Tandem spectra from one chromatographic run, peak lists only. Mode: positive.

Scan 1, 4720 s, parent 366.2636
(95.1053, 36)
(97.1014, 35)
(137.9148, 35)
(144.0435, 40)
(152.1709, 37)
(154.1208, 100)
(210.9730, 38)
(268.3008, 51)
(281.1226, 40)
(284.2963, 63)

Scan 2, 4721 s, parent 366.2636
(281.2346, 15)
(282.1605, 15)
(306.3750, 22)
(307.2169, 13)
(308.2602, 29)
(323.3629, 13)
(324.3671, 13)
(325.3836, 8)
(348.3679, 100)
(349.4167, 58)

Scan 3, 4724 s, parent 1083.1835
(943.3425, 12)
(1023.6825, 39)
(1024.4702, 21)
(1028.2526, 11)
(1038.4756, 25)
(1048.3608, 31)
(1052.4921, 11)
(1053.7246, 14)
(1065.4169, 54)
(1066.5005, 100)

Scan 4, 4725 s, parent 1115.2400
(692.0750, 12)
(799.7300, 13)
(978.5994, 13)
(1017.3451, 18)
(1058.1648, 12)
(1070.0669, 18)
(1078.3326, 19)
(1097.5229, 100)
(1098.4545, 16)
(1106.6028, 12)

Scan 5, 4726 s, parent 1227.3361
(650.8746, 32)
(944.3412, 66)
(1085.4963, 32)
(1109.4904, 39)
(1124.0181, 34)
(1142.7010, 75)
(1167.1451, 49)
(1191.7720, 34)
(1209.4344, 100)
(1210.2466, 58)

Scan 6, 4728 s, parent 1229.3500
(607.6954, 18)
(997.3617, 23)
(1109.6704, 17)
(1144.8375, 24)
(1169.6505, 17)
(1171.6957, 40)
(1200.2166, 22)
(1211.1544, 33)
(1211.7548, 100)
(1212.6349, 17)

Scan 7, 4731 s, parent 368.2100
(132.1426, 100)
(132.9189, 3)
(308.3688, 4)
(309.3089, 2)
(310.2434, 6)
(326.3635, 4)
(327.3747, 3)
(349.6786, 5)
(350.4305, 24)

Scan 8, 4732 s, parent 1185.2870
(838.1442, 17)
(978.0371, 11)
(1098.3177, 12)
(1099.8164, 10)
(1101.0941, 12)
(1160.4789, 10)
(1167.4733, 44)
(1168.6201, 100)
(1169.4938, 11)
(1181.7145, 12)

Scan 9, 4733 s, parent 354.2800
(103.1411, 100)
(175.2098, 77)
(335.8199, 3)
(337.3920, 40)

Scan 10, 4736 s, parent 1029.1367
(944.7249, 21)
(945.6202, 7)
(969.2426, 15)
(970.1509, 14)
(971.3601, 9)
(993.0414, 9)
(999.0490, 14)
(1011.2939, 61)
(1012.4297, 100)
(1015.7634, 6)

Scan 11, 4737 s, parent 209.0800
(137.1727, 4)
(149.0595, 65)
(149.8089, 7)
(151.1436, 11)
(152.2004, 25)
(163.2025, 6)
(167.0969, 52)
(167.8217, 4)
(176.9378, 2)
(191.1123, 100)

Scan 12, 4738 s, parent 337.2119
(179.1742, 72)
(237.1912, 39)
(240.2817, 15)
(250.2499, 17)
(252.1833, 36)
(277.1996, 100)
(279.3174, 57)
(293.3623, 48)
(294.1965, 16)
(307.3285, 13)

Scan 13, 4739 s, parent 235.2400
(98.0278, 7)
(132.1756, 19)
(136.1702, 15)
(153.1638, 29)
(175.2051, 21)
(177.1818, 6)
(178.2286, 100)
(189.2144, 6)
(192.9912, 43)
(218.2779, 19)

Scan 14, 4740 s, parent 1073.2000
(492.6981, 15)
(726.1229, 21)
(738.8373, 15)
(911.6934, 16)
(1015.3091, 19)
(1029.9243, 15)
(1054.7546, 50)
(1055.6294, 82)
(1056.5140, 100)
(1057.3048, 19)

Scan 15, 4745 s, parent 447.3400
(85.1148, 11)
(149.0590, 6)
(235.1808, 9)
(289.1988, 100)
(307.2809, 30)
(387.4245, 8)
(389.1983, 11)
(429.4379, 31)
(430.3903, 5)
(431.2706, 34)

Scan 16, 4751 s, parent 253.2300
(59.0707, 4)
(138.1798, 57)
(153.2026, 34)
(178.2244, 31)
(195.1824, 11)
(196.2463, 100)
(197.1596, 9)
(211.1683, 15)
(236.2606, 73)
(237.2554, 3)

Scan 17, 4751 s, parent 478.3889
(102.1278, 14)
(167.9929, 7)
(263.9033, 6)
(281.9147, 4)
(304.9035, 16)
(322.9150, 34)
(360.8389, 37)
(418.8589, 7)
(419.8529, 100)
(437.8653, 6)

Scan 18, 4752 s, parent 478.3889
(393.2950, 21)
(394.0640, 22)
(418.4937, 25)
(419.4166, 17)
(442.3414, 14)
(443.5049, 15)
(460.5002, 100)
(461.5654, 58)
(469.5351, 11)
(470.2364, 11)

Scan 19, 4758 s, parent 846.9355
(125.0002, 4)
(184.0731, 34)
(185.0766, 3)
(296.3284, 4)
(338.3765, 3)
(356.3887, 37)
(534.5958, 17)
(590.6599, 30)
(828.9255, 16)
(846.9371, 100)

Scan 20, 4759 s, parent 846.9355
(357.1381, 77)
(575.8193, 18)
(611.0925, 18)
(661.9352, 66)
(761.7476, 18)
(762.7737, 15)
(787.0192, 20)
(788.0310, 14)
(829.1398, 61)
(830.1313, 100)

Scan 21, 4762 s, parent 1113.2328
(580.7735, 23)
(858.1510, 47)
(952.0980, 26)
(956.0900, 38)
(1028.3282, 69)
(1067.4663, 39)
(1075.6644, 53)
(1081.5973, 27)
(1095.4591, 78)
(1096.4454, 100)

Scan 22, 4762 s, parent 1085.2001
(113.1294, 3)
(125.0001, 5)
(160.9733, 3)
(184.0732, 100)
(312.0904, 3)
(330.0363, 3)
(455.2600, 3)
(820.1774, 3)
(861.4345, 3)
(1085.1952, 27)

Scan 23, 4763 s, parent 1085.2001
(923.4146, 9)
(1000.1787, 23)
(1001.0786, 22)
(1016.2859, 14)
(1025.1251, 27)
(1062.4800, 10)
(1067.2159, 61)
(1068.4524, 100)
(1069.0602, 11)
(1069.9780, 11)

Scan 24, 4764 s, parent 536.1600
(149.0450, 38)
(167.0555, 13)
(281.0514, 52)
(299.0620, 100)
(344.9763, 12)
(359.0288, 16)
(415.0369, 57)
(417.8575, 23)
(476.8705, 60)
(503.1079, 13)

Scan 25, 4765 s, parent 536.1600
(281.1793, 18)
(475.7909, 3)
(476.9547, 5)
(478.3912, 2)
(502.7072, 2)
(503.3227, 29)
(517.8215, 8)
(519.2804, 100)

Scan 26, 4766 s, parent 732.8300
(184.0733, 54)
(256.2996, 1)
(732.8318, 100)

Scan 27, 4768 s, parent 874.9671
(123.1175, 2)
(184.0732, 32)
(268.2981, 2)
(300.3259, 34)
(338.3776, 16)
(562.6365, 3)
(575.4991, 4)
(732.8221, 3)
(856.9548, 3)
(874.9675, 100)

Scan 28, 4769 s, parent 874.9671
(301.2585, 23)
(575.7531, 45)
(601.8642, 25)
(603.7134, 28)
(689.9539, 84)
(789.8119, 33)
(790.7545, 17)
(814.8572, 18)
(857.1993, 90)
(858.1738, 100)

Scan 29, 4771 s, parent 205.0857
(145.0357, 24)
(147.1382, 4)
(149.0771, 100)
(149.9481, 3)
(161.1435, 7)
(164.1585, 17)
(170.9743, 3)
(174.0986, 10)
(177.2111, 5)
(189.1982, 7)

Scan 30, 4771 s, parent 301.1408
(125.1509, 65)
(157.2029, 59)
(197.2475, 67)
(216.0714, 82)
(219.1084, 82)
(243.7238, 100)
(246.0229, 71)
(273.2527, 67)
(282.2274, 65)
(284.1037, 74)

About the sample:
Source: Homo sapiens
Instrument: LTQ Orbitrap Velos
Sample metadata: method: lipidomics LC-MS/MS positive mode, HSS T3 column, LTQ Orbitrap Velos; time: 36 h; treatment: icMERS-CoV infection; material: primary human airway epithelial cells
Title: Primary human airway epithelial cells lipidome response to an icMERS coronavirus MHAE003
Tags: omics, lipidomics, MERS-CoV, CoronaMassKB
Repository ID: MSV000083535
